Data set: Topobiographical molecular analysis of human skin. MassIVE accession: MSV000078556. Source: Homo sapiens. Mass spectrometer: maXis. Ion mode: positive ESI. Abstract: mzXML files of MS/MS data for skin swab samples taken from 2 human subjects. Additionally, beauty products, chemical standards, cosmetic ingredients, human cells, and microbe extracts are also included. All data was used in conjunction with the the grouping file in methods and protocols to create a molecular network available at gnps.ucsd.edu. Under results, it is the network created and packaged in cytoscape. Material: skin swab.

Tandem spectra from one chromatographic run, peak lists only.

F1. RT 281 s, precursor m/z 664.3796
top, >50%: 169.101 173.101 287.161 347.183 467.226 527.247 528.252 587.271
high, 20-50%: 105.071 141.073 144.091 185.133 227.142 250.233 273.172 288.163 289.177 321.180 337.100 337.202 407.209 546.823

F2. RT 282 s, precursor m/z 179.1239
top, >50%: 123.043 161.097
high, 20-50%: 105.034 124.048
mid, 5-20%: 89.964 91.054 97.101 97.969 97.997 100.024 103.052 105.070 109.104 115.052 116.061 118.073 118.095 129.021 130.046 135.059 145.106 150.968

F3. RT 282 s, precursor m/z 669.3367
top, >50%: 117.069 129.072 141.072 227.143 361.200 426.271 667.373
high, 20-50%: 120.093 128.057 146.100 163.054 168.092 169.104 173.096 183.128 219.150 273.921 382.248 390.199 429.196 481.230 609.258

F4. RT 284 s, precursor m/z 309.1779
top, >50%: 133.065 137.058 147.080 161.059 162.067 185.096 229.088 235.076 267.100
high, 20-50%: 102.044 105.070 107.048 119.048 147.045 178.077 189.094 201.092 236.078 249.128 255.101 277.123 278.125

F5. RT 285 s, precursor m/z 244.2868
top, >50%: 145.085 201.066
high, 20-50%: 89.026 91.053 104.059 106.036 111.118 133.089 139.011 151.107 164.028 172.041 173.081 173.135 184.987 193.156 197.105 210.066 211.113 216.114 219.091 225.112

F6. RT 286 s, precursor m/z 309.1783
top, >50%: 107.047 119.050 133.064 147.077 157.100 162.065 207.102 229.085 235.075 267.103 277.122 291.192
high, 20-50%: 137.061 147.041 152.064 153.065 178.072 201.092 249.128 291.236 293.214 307.190

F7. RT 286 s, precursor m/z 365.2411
top, >50%: 347.198
high, 20-50%: 155.105 348.200 363.218
mid, 5-20%: 109.096 121.102 145.027 147.116 149.062 161.092 163.072 164.054 194.132 201.086 201.159 233.154 240.100 241.106 271.223 277.116 303.150 317.220

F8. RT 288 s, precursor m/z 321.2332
top, >50%: 205.123 319.189
high, 20-50%: 97.048 123.084 135.080 137.026 145.085 151.117 151.142 159.966 197.094 209.119 221.153 227.131 239.112 251.202 269.148 284.157 288.197 303.680 314.150 319.147

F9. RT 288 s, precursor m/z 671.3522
top, >50%: 669.271
mid, 5-20%: 113.069 117.073 131.088 143.092 165.064 171.108 179.109 185.127 195.100 222.154 255.088 273.145 287.172 313.199 333.128 503.759 558.627 579.491 590.344 610.252 668.823

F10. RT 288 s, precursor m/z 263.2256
top, >50%: 261.110
mid, 5-20%: 111.078 115.078 117.023 133.100 163.118 177.161 186.092 211.073 241.118 248.140 261.173
low, <5%: 134.026 139.071 162.060 173.077 209.009 225.115 227.092 245.155 245.192

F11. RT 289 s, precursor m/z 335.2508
top, >50%: 149.061
high, 20-50%: 135.115 150.063 263.082 333.201
mid, 5-20%: 96.052 97.064 102.133 106.036 121.038 159.120 166.010 168.061 177.090 185.098 189.085 204.012 223.071 266.080 285.070 315.205 317.032

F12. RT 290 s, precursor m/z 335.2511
top, >50%: 149.061 150.064 333.198
high, 20-50%: 105.068 117.068 135.048 137.096 151.105 175.142 188.148 204.103 205.161 215.084 217.977 252.036 253.021 257.147 274.181 280.249 283.973 292.038 333.131
